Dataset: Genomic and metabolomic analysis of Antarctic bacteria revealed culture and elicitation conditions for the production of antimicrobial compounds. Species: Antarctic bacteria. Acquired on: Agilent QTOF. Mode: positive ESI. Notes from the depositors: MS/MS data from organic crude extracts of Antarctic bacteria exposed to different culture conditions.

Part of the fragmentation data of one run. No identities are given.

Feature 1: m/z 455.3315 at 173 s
455.3368   100%
455.5505   1%

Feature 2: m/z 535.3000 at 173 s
141.0510   7%
197.0792   6%
405.3308   3%
410.1750   6%
475.3663   5%
501.3982   2%
518.4349   5%
535.2968   100%

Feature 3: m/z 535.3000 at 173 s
97.0623   4%
122.0372   4%
140.0451   9%
165.0535   7%
179.1046   10%
196.0762   4%
197.1133   5%
221.0775   9%
239.2351   4%
283.1364   3%
299.2938   9%
313.1350   4%
337.1467   3%
350.2812   5%
363.2845   6%
387.3568   4%
389.3056   3%
401.2974   6%
414.3667   7%
437.3694   7%
449.3462   8%
461.3557   2%
463.4108   7%
477.3799   6%
492.3267   7%
517.4041   3%
519.2894   7%
535.2979   100%

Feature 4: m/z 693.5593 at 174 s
355.2473   1%
535.2864   1%
693.5665   100%

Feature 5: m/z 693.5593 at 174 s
57.0319   2%
136.1124   1%
199.1238   1%
265.1773   1%
285.1877   1%
363.2772   1%
566.3456   1%
649.5234   1%
693.5648   100%

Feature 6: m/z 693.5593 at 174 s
57.0677   2%
125.0181   2%
147.0613   1%
155.1052   1%
164.0053   1%
167.9794   1%
173.0407   2%
193.0846   1%
219.0521   1%
223.1028   2%
227.1750   1%
247.1955   1%
272.1545   1%
288.0497   1%
311.2455   1%
389.2024   1%
389.3183   1%
395.2498   1%
405.3164   1%
438.3263   1%
461.3044   1%
476.3835   1%
515.3155   1%
538.2958   1%
569.3858   1%
609.3279   1%
657.5402   1%
693.5629   100%

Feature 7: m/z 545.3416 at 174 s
124.0495   3%
248.1623   3%
280.0660   2%
319.2221   9%
461.3199   2%
469.4573   7%
481.3547   3%
483.4096   7%
488.4295   4%
502.2957   3%
527.4256   2%
528.3515   3%
543.6188   2%
545.3439   100%

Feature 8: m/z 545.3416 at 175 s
94.0368   3%
127.0728   9%
129.0497   3%
147.0438   3%
165.0936   3%
174.1295   3%
181.0829   4%
191.1388   4%
193.0774   3%
233.0728   4%
295.0875   7%
295.1469   3%
313.0553   6%
320.2219   4%
334.2379   4%
349.2587   8%
389.3197   3%
409.3166   4%
415.3029   3%
428.3069   4%
443.3257   3%
473.3730   3%
487.3690   6%
491.3709   5%
501.3750   3%
503.3143   4%
530.4305   4%
545.3403   100%

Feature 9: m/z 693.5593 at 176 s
689.2845   1%
693.5656   100%

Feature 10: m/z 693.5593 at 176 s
337.1841   1%
463.3813   1%
539.3961   1%
693.5662   100%

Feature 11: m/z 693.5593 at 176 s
57.0696   2%
114.0655   1%
123.1198   1%
208.1422   1%
242.2776   1%
363.2574   1%
365.1843   1%
433.2779   1%
509.2559   2%
540.3960   1%
581.2620   1%
633.4875   1%
689.3788   1%
693.5632   100%

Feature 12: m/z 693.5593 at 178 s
128.0814   1%
689.9193   1%
693.5638   100%

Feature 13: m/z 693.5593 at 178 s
155.1054   1%
318.2013   1%
321.2454   1%
415.4588   1%
463.3638   1%
466.3090   1%
515.4341   1%
531.0989   1%
534.2676   1%
693.5658   100%

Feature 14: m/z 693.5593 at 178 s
131.0355   2%
138.0289   1%
179.0646   2%
179.1102   2%
182.1229   1%
187.1214   1%
193.0889   1%
201.1268   2%
222.1517   1%
265.1384   1%
295.1360   1%
338.2260   1%
346.3329   1%
387.2103   1%
409.2863   1%
410.2860   2%
416.3471   1%
437.3179   1%
447.3735   1%
460.5180   1%
472.4123   2%
554.2398   1%
555.3956   1%
559.3371   1%
598.4432   1%
634.4449   1%
635.4468   1%
693.5627   100%

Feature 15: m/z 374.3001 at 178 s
208.0970   5%
372.4286   4%
374.2985   100%

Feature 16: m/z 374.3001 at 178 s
88.0724   27%
259.1644   11%
374.3021   100%

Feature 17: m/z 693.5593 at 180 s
137.0516   1%
182.0880   2%
242.2857   1%
337.2092   1%
375.3035   1%
496.4229   1%
675.5077   1%
690.2833   1%
693.5635   100%

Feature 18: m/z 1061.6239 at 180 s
211.0819   4%
407.7266   1%
592.4274   3%
1056.4760   3%
1056.9567   1%
1061.6196   100%

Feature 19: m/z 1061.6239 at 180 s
101.0964   5%
399.1689   4%
571.3843   4%
627.4448   3%
681.1024   5%
820.7003   5%
1055.4296   1%
1059.7588   3%
1059.8827   2%
1061.6240   100%

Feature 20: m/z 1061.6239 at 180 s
248.0570   6%
253.1499   4%
323.1809   12%
358.0958   4%
428.1546   3%
443.1656   3%
500.2209   3%
506.2062   5%
608.5858   2%
675.4379   4%
675.4742   3%
720.1799   2%
815.5576   2%
904.6341   5%
914.5432   8%
997.5516   4%
1007.4512   3%
1016.5720   4%
1045.4219   2%
1047.7266   2%
1061.6265   100%

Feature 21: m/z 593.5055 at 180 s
70.0626   3%
86.0963   2%
109.0981   3%
119.0486   2%
123.0392   2%
123.0810   3%
137.0564   3%
153.0504   3%
165.0479   2%
182.0846   2%
188.0529   2%
209.1106   3%
223.1236   2%
235.2354   3%
237.1483   3%
244.0292   2%
245.1075   2%
270.0850   2%
282.1012   3%
284.1430   4%
331.1926   2%
375.3172   4%
413.2190   3%
495.2515   2%
533.4100   2%
561.2790   2%
576.6000   2%
593.5108   100%

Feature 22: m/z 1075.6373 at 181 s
425.2191   1%
528.6719   1%
570.1368   1%
574.3642   2%
662.4648   1%
928.6041   1%
1070.4504   1%
1073.6501   1%
1075.6456   100%

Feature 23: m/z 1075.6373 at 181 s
166.8418   4%
427.1900   2%
628.2683   1%
642.3262   3%
815.4943   3%
829.4839   1%
882.5674   5%
910.6314   2%
928.5784   1%
955.4677   3%
1068.9980   1%
1070.0571   1%
1072.3927   1%
1075.6453   100%

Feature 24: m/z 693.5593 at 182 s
195.0936   1%
213.1758   1%
467.2882   1%
497.3487   1%
525.1479   1%
621.4401   1%
657.4628   1%
659.2797   1%
691.6017   1%
693.5605   100%

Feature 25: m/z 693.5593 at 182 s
118.9695   2%
221.1446   2%
235.1276   1%
236.1794   3%
236.1970   1%
255.1172   3%
255.1341   2%
300.1531   2%
309.1688   2%
321.2367   1%
356.2564   2%
391.3323   1%
409.2088   2%
441.3407   3%
448.3701   3%
466.7506   1%
479.3511   2%
517.4603   2%
563.4701   2%
609.2859   1%
635.4341   1%
657.4966   1%
664.3969   1%
690.5064   1%
693.5626   100%

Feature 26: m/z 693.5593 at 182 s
62.9808   3%
119.0466   6%
135.1149   3%
137.0535   9%
137.1295   5%
138.0637   7%
157.1287   3%
193.0899   3%
195.0988   3%
223.1261   5%
236.1472   3%
261.1018   5%
277.9415   3%
279.1898   3%
295.1662   6%
305.1999   3%
311.2956   6%
339.2509   3%
349.2047   3%
378.2585   3%
417.3698   3%
431.3811   4%
437.2389   4%
456.3366   7%
459.3135   4%
505.3591   3%
545.4019   4%
693.5632   100%

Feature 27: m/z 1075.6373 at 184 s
379.2598   3%
533.2296   2%
579.3304   5%
595.4121   2%
654.3972   3%
753.5180   1%
787.4640   3%
796.4747   1%
944.0031   6%
978.4237   1%
1039.4501   1%
1069.8016   2%
1075.6399   100%

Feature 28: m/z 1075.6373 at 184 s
283.2755   3%
431.6852   1%
498.3288   2%
512.3508   1%
536.2902   2%
738.3146   2%
779.3234   1%
785.5836   3%
866.6976   3%
902.5704   1%
928.5562   3%
1011.8003   1%
1032.6497   1%
1032.7418   1%
1055.6552   2%
1057.5999   2%
1062.8348   1%
1072.7216   1%
1075.6448   100%

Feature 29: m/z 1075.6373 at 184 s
242.2886   4%
253.0912   5%
261.1683   4%
269.0673   5%
375.2144   4%
400.1800   3%
407.2401   3%
478.3351   4%
547.5043   3%
557.3684   3%
565.2518   3%
588.5462   4%
591.3676   3%
668.4478   5%
776.4708   8%
808.8768   3%
828.5256   3%
838.5283   4%
882.5538   3%
883.5571   6%
928.5841   3%
929.0086   3%
929.5913   3%
977.7421   4%
996.2783   6%
1007.5609   3%
1017.6265   4%
1075.6405   100%

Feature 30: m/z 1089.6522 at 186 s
116.1073   1%
617.2750   1%
942.6119   1%
1089.6595   100%

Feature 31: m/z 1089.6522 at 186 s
99.0803   1%
176.1345   1%
297.9374   1%
342.1742   1%
547.2377   1%
604.2867   1%
699.4166   1%
942.5936   1%
1089.6595   100%

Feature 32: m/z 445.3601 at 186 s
111.1188   24%
123.1191   7%
174.9384   11%
427.3218   8%
431.1827   6%
445.3656   100%

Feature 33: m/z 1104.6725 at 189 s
261.1681   1%
292.7942   1%
305.1698   1%
322.2288   3%
416.1632   1%
530.2082   1%
605.2816   2%
628.4249   1%
642.2917   2%
657.2858   2%
737.4789   2%
751.4347   1%
800.4899   1%
811.5250   1%
813.4761   1%
852.3046   1%
910.6375   1%
911.5851   1%
939.5746   1%
957.6167   2%
958.6069   1%
971.5687   1%
1060.5704   1%
1064.7634   1%
1086.6403   1%
1088.7491   1%
1091.2605   1%
1104.6758   100%

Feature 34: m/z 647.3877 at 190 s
53.0385   2%
95.0491   1%
105.0660   2%
111.0440   4%
121.0613   2%
229.0819   2%
230.0827   1%
237.1087   1%
249.1058   1%
291.1679   1%
291.1868   2%
312.2961   1%
375.3641   1%
391.1441   2%
392.1564   2%
477.3379   2%
527.3326   5%
528.3142   2%
644.8609   1%
647.3904   100%

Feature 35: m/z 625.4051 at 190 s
105.0701   100%
106.0180   3%
106.0714   7%
130.0907   11%
259.9935   2%
282.2708   6%
321.2000   3%
362.2460   4%
383.2761   5%
468.4250   4%
506.3572   2%
517.2994   16%
519.3242   1%
608.4652   10%
609.5096   3%
610.5039   2%
622.1038   2%
625.4026   55%

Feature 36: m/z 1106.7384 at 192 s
447.2151   1%
646.2235   1%
673.3655   2%
749.4615   1%
1062.7343   1%
1088.7727   1%
1099.5787   1%
1100.2040   1%
1100.4873   1%
1103.5756   1%
1104.6324   2%
1106.7487   100%

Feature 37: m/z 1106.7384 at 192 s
315.1193   1%
457.2682   2%
743.5171   1%
809.4774   1%
847.5659   1%
915.6932   1%
999.4026   1%
1041.9160   1%
1102.1398   1%
1102.3694   1%
1106.7457   100%

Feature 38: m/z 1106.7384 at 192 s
160.0369   3%
350.1587   6%
364.1877   1%
374.1144   2%
600.4678   1%
684.3832   3%
691.3972   1%
699.5365   2%
773.5073   2%
785.6033   2%
807.0903   4%
821.5931   1%
825.4650   2%
883.6485   1%
959.6833   2%
960.6953   1%
972.4521   1%
1088.7007   1%
1106.7458   100%

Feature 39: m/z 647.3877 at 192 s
75.9795   2%
86.0984   3%
151.0884   2%
173.0139   4%
259.1654   1%
293.2142   5%
311.1804   1%
345.2647   3%
353.2772   3%
372.2760   4%
391.2071   33%
391.9643   3%
392.1419   3%
393.2005   2%
409.2230   2%
473.3929   3%
476.4297   3%
489.4341   3%
513.9648   3%
527.3220   4%
531.3544   3%
533.4228   3%
534.3805   4%
537.3741   1%
571.4673   3%
573.4614   4%
644.7476   2%
647.3913   100%

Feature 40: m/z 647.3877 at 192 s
62.9789   19%
69.0359   38%
105.0712   18%
121.0591   17%
135.1130   27%
155.1038   21%
193.0856   27%
195.0601   11%
211.0513   8%
248.1298   34%
248.1603   15%
249.1389   11%
273.1600   17%
293.1965   13%
293.2208   24%
305.1816   8%
313.2928   10%
333.2695   14%
335.1535   11%
335.2146   49%
337.2373   14%
342.2328   27%
391.2129   51%
391.2534   26%
392.2010   27%
593.4379   12%
601.4855   31%
647.3885   100%

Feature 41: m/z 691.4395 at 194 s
435.2369   100%
436.2406   24%
453.2402   8%
453.3048   5%

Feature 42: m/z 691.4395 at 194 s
119.0679   1%
392.2564   3%
395.2360   2%
435.2340   100%
436.2353   24%
437.2388   5%
453.2427   6%
454.2578   1%
525.4493   1%
529.4139   1%
646.5034   1%

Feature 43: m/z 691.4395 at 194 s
62.9816   1%
129.0571   1%
379.1787   1%
435.2351   100%
436.2403   25%
437.2384   5%
453.2432   5%
454.2516   1%
455.2411   2%

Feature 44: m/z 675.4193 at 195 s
675.4251   100%

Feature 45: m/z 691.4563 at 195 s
101.0674   100%
353.7492   18%
435.2247   60%
436.2267   31%
459.3019   51%
623.4581   21%
646.4000   40%
650.4130   26%
688.1771   34%
689.8923   20%

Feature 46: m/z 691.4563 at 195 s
119.0454   57%
168.1004   21%
199.0448   43%
281.2418   25%
293.1705   14%
293.7761   20%
407.1560   23%
409.3060   23%
435.2353   100%
453.2372   46%
493.3512   13%
639.5337   74%
656.4503   15%
676.4628   38%
689.4205   14%
689.4495   21%

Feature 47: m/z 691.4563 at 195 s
83.0118   38%
105.0691   29%
119.0470   29%
192.1452   54%
197.1078   26%
219.2081   35%
221.1392   21%
227.0855   58%
266.7906   16%
349.2003   20%
352.2195   61%
356.2859   69%
401.2592   28%
407.1612   22%
408.1452   16%
435.2380   100%
436.2283   70%
479.3500   32%
487.3981   30%
497.2710   17%
555.3640   55%
559.8790   32%
571.3532   46%
577.4432   16%
587.5325   27%
605.4065   35%
606.4468   16%
691.4622   42%

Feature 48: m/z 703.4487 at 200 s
86.0973   5%
108.0549   4%
193.0894   4%
225.0646   2%
275.1300   2%
413.2460   3%
421.2137   8%
474.4168   3%
505.4395   2%
517.5167   1%
546.3407   2%
547.4767   2%
618.3165   1%
633.3661   1%
646.0909   1%
647.5479   1%
659.5120   1%
663.5485   1%
686.6004   1%
701.3109   2%
703.4533   100%

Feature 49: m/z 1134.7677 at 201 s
415.1788   2%
479.2953   1%
547.5106   1%
984.7939   2%
987.6974   1%
1091.4891   1%
1120.1310   1%
1127.6239   1%
1128.5587   1%
1129.2380   1%
1129.7568   2%
1134.7717   100%

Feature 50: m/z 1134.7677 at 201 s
292.3592   3%
322.1730   2%
359.1960   1%
383.1754   2%
613.6223   2%
660.9788   3%
856.6479   1%
887.5562   1%
942.8018   1%
966.3345   1%
976.9206   1%
987.7190   2%
1126.9924   1%
1127.3175   1%
1127.3987   1%
1128.2412   1%
1128.3405   1%
1134.7787   100%

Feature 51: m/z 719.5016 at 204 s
195.1730   4%
407.2474   7%
415.6837   3%
424.3071   6%
435.2332   15%
436.2463   12%
463.3578   1%
529.4810   3%
617.5597   5%
680.4541   1%
701.5159   2%
715.4006   2%
716.3535   1%
717.5022   4%
719.5038   100%
